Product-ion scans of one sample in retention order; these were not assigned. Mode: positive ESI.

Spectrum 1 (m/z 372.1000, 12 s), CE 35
73.047 100.00, 74.047 17.54, 74.051 11.05, 91.058 96.39, 92.057 11.43, 92.061 10.10, 268.000 4.92, 268.980 13.18, 269.979 21.02, 285.011 39.92,
286.011 60.01, 355.071 10.03, 356.071 65.53

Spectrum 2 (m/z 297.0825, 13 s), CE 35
73.047 71.32, 84.040 9.29, 91.058 56.67, 115.136 10.02, 225.043 23.68, 229.002 12.34, 248.287 11.04, 267.000 92.22, 281.052 69.09, 283.031 100.00

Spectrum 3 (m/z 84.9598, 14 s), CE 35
50.980 100.00, 66.946 94.82, 67.054 94.63

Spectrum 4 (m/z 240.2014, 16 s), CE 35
53.401 82.03, 53.700 75.88, 56.408 95.51, 58.294 83.40, 58.371 96.14, 70.193 82.37, 70.757 82.37, 80.685 83.11, 87.997 90.14, 90.714 86.87,
104.396 93.46, 139.482 79.35, 142.926 85.30, 148.148 95.90, 161.464 85.89, 235.713 100.00

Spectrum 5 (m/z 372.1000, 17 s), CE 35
61.011 4.50, 73.047 100.00, 74.047 14.86, 74.050 8.15, 75.026 5.07, 91.058 91.99, 92.057 15.48, 92.061 11.56, 267.999 4.27, 268.980 16.69,
269.979 22.28, 285.011 43.87, 286.011 65.87, 300.063 6.21, 355.070 8.07, 356.072 59.03

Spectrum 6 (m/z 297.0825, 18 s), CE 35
67.980 8.29, 73.047 68.08, 91.058 32.08, 225.044 20.52, 265.020 12.76, 267.000 77.89, 281.052 59.61, 283.031 100.00, 292.915 8.71

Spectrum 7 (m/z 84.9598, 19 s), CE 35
58.558 95.31, 69.709 100.00, 69.722 96.04, 74.469 87.45

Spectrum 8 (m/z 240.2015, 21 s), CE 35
55.015 57.28, 56.026 50.59, 66.077 57.81, 91.000 57.08, 100.895 60.16, 116.147 61.33, 149.939 62.89, 240.203 100.00

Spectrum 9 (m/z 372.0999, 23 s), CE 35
61.011 5.49, 73.047 100.00, 74.047 18.14, 74.051 11.00, 75.026 6.16, 91.058 85.55, 92.057 14.69, 92.061 9.53, 268.001 4.25, 268.979 15.58,
269.979 19.93, 285.011 40.89, 286.011 60.94, 300.064 5.43, 355.071 8.98, 356.072 63.92

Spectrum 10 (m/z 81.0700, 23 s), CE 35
79.055 62.50, 81.070 100.00

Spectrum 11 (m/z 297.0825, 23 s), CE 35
52.078 8.05, 57.070 10.32, 59.980 8.49, 73.047 59.23, 75.094 9.89, 91.058 36.92, 101.061 8.41, 131.836 10.00, 181.869 7.97, 218.972 8.65,
225.043 26.67, 259.987 9.10, 265.021 12.91, 267.000 84.67, 281.052 79.11, 283.032 100.00

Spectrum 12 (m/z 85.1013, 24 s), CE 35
58.225 100.00

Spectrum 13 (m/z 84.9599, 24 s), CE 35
57.519 98.19, 58.605 88.23, 59.568 78.91, 66.485 91.60, 67.054 100.00, 68.145 99.76, 72.091 85.55, 76.658 83.45, 80.497 85.45

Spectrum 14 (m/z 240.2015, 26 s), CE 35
116.947 71.29, 121.000 79.74, 161.062 81.74, 179.097 84.96, 212.958 71.78, 218.767 76.12, 240.202 100.00

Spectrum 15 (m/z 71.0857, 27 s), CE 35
66.934 100.00

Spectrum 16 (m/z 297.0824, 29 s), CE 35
62.990 11.27, 73.047 99.86, 84.878 10.02, 91.058 37.83, 111.991 11.25, 209.012 11.58, 225.043 27.00, 265.021 19.23, 267.000 100.00, 276.702 10.52,
281.052 87.59, 283.031 94.21, 287.170 10.41

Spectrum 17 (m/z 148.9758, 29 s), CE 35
56.965 30.37, 60.987 7.64, 65.039 4.48, 77.937 4.50, 78.997 16.38, 84.045 4.49, 84.960 100.00, 97.008 16.03, 102.971 9.27, 111.024 14.21,
125.003 8.09

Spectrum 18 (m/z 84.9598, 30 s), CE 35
56.965 100.00, 57.064 39.92, 60.221 46.07, 63.811 45.17, 67.054 68.75, 68.610 47.53, 72.322 41.33

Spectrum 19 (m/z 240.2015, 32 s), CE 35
52.080 33.81, 72.081 48.02, 84.960 100.00, 89.108 29.32, 186.022 35.99

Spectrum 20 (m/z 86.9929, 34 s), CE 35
69.070 100.00, 80.475 47.44

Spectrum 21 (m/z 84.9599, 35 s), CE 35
51.446 30.64, 56.965 100.00, 57.255 30.40, 60.222 28.56, 70.486 29.79, 76.806 29.30, 84.960 38.82

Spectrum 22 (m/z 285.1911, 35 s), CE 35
80.948 100.00, 90.977 34.45, 102.861 13.59, 124.957 15.78

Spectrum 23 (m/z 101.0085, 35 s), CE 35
55.055 100.00, 57.264 45.70, 57.386 51.66, 59.049 63.62, 63.596 42.41

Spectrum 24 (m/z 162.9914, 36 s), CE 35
57.070 19.52, 73.029 68.99, 84.960 100.00, 102.039 17.88

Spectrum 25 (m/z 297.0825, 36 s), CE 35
58.930 8.83, 66.938 8.48, 73.047 26.45, 90.977 100.00, 91.058 18.96, 92.981 33.03, 158.965 24.29, 160.969 19.11, 181.023 11.94, 225.044 12.79,
267.000 34.22, 281.052 17.18, 283.031 38.60

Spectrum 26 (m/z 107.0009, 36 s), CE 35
61.277 93.60, 84.841 100.00, 88.938 93.85

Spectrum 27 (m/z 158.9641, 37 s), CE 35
90.977 100.00

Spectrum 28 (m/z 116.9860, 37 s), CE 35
50.694 25.24, 50.737 24.45, 55.904 28.49, 60.801 25.15, 63.542 28.12, 67.327 27.15, 72.081 100.00, 73.357 24.12

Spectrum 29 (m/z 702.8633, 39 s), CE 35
80.948 22.49, 82.945 5.05, 96.922 34.47, 98.919 15.23, 112.896 100.00, 114.893 47.09, 116.891 6.49, 206.895 7.28, 216.923 4.14, 256.823 6.70,
260.845 8.83, 318.804 5.27

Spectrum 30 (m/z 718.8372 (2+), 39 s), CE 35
76.923 4.00, 80.948 4.08, 96.922 15.81, 98.919 7.46, 112.896 100.00, 114.894 56.54, 116.891 11.44, 196.879 5.49, 243.995 4.27, 244.872 4.06,
246.787 4.96, 254.824 5.88, 260.845 6.34, 274.793 4.10, 288.769 4.88, 290.767 6.87, 302.830 5.19, 318.804 9.52, 410.581 4.11, 522.597 4.47,
1288.531 4.24

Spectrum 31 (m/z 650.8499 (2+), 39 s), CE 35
96.922 18.12, 112.896 100.00, 114.893 30.96, 116.891 4.77, 173.534 8.61, 180.904 5.11, 246.868 4.24, 286.772 4.92, 288.768 4.02, 302.747 5.36,
318.804 5.18, 406.684 4.16

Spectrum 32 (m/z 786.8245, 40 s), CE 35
80.948 30.62, 82.945 24.22, 96.922 18.86, 112.896 100.00, 114.893 47.14, 116.928 6.95, 153.991 6.61, 198.862 13.04, 222.916 10.94, 254.824 9.78,
258.818 14.89, 304.827 7.98, 319.968 7.29, 361.380 6.79, 434.691 8.80

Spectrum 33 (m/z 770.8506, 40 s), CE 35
95.904 5.88, 96.922 18.70, 98.919 10.25, 112.896 100.00, 114.894 34.38, 126.946 6.71, 535.824 7.48, 587.753 6.21, 604.071 7.01

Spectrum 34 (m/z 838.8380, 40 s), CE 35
96.922 20.83, 112.896 100.00, 114.893 50.44, 117.938 9.48, 137.922 9.58, 149.973 11.90, 149.990 12.35, 150.000 13.70, 243.278 12.36, 380.824 8.28,
414.927 11.11, 441.713 10.89, 563.599 10.22, 565.089 10.35, 681.304 12.44, 695.700 11.73

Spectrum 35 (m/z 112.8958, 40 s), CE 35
53.911 29.79, 55.054 34.86, 67.054 76.86, 79.957 27.93, 85.076 30.37, 88.002 29.52, 95.086 100.00, 112.896 45.46

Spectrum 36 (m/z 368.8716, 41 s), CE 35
51.043 58.11, 164.931 98.19, 180.182 65.97, 191.041 100.00, 254.174 67.92, 305.349 72.46

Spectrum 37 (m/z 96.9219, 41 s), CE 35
55.054 100.00, 57.662 90.19, 68.987 93.90, 80.634 81.41, 80.648 84.55

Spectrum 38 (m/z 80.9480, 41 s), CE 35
53.039 30.50, 79.054 100.00, 80.948 73.36

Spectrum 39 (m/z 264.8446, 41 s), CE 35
58.514 61.87, 64.445 66.36, 71.746 60.64, 75.131 73.54, 124.514 64.40, 173.549 100.00, 190.199 75.83, 215.427 62.94, 223.507 66.75, 253.905 61.87

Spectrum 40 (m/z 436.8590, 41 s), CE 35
142.949 26.78, 174.014 7.91, 192.025 100.00

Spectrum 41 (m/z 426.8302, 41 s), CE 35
71.071 47.14, 115.897 50.73, 130.050 61.43, 148.061 71.24, 155.083 50.05, 180.904 100.00, 235.198 58.84, 282.302 52.29, 390.410 53.91

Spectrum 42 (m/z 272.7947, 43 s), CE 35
77.016 43.36, 78.989 50.10, 93.034 57.37, 98.985 72.41, 105.077 46.56, 139.040 65.58, 164.966 41.92, 208.065 57.03, 219.006 100.00

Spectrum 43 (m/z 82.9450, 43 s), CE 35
50.659 100.00, 62.953 91.26, 79.722 95.46

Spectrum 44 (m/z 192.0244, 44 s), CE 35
62.982 100.00, 128.999 82.67, 153.831 77.29, 174.015 89.01, 192.025 87.74

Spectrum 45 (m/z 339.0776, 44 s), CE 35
62.982 8.66, 72.081 7.73, 174.015 14.79, 174.998 7.42, 189.138 4.21, 192.025 100.00

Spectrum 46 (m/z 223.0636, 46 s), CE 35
112.051 100.00

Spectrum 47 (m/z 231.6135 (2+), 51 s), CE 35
70.066 4.86, 82.066 54.79, 84.045 9.70, 84.081 5.94, 90.055 6.74, 128.071 100.00, 129.074 6.24, 153.103 4.81, 173.093 20.74, 191.103 4.91,
199.108 27.17, 239.104 7.30, 244.130 9.05, 262.141 26.00, 302.136 13.38

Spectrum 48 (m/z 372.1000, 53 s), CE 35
73.047 100.00, 74.047 13.67, 74.051 10.52, 91.058 92.24, 92.057 15.49, 92.061 11.18, 268.979 13.79, 269.979 22.09, 285.011 42.21, 286.011 68.41,
300.063 6.92, 355.071 6.09, 356.072 58.79

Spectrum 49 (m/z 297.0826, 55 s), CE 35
73.047 67.84, 91.058 37.74, 117.144 10.19, 210.113 9.77, 225.043 23.49, 231.166 11.08, 249.310 9.63, 267.000 85.14, 267.144 10.75, 281.052 78.96,
283.032 100.00

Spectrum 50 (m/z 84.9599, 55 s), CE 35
50.322 71.94, 50.797 78.84, 52.088 100.00, 54.965 78.20, 67.736 71.34, 67.891 75.64

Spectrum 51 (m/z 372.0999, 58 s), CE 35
61.011 4.25, 73.047 100.00, 74.047 14.78, 74.050 7.73, 91.058 98.83, 92.057 15.72, 92.061 11.12, 267.000 4.36, 268.979 11.22, 269.979 16.13,
285.011 48.58, 286.011 75.34, 300.063 6.49, 355.071 10.55, 356.072 78.47

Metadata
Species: Vibrio cholerae
MS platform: Thermo Fusion Orbitrap
Sample: material: bacterial cells; strain: N16961 background; method: rp pos; factor: mutanat; sample source: Bacterial origin
Dataset: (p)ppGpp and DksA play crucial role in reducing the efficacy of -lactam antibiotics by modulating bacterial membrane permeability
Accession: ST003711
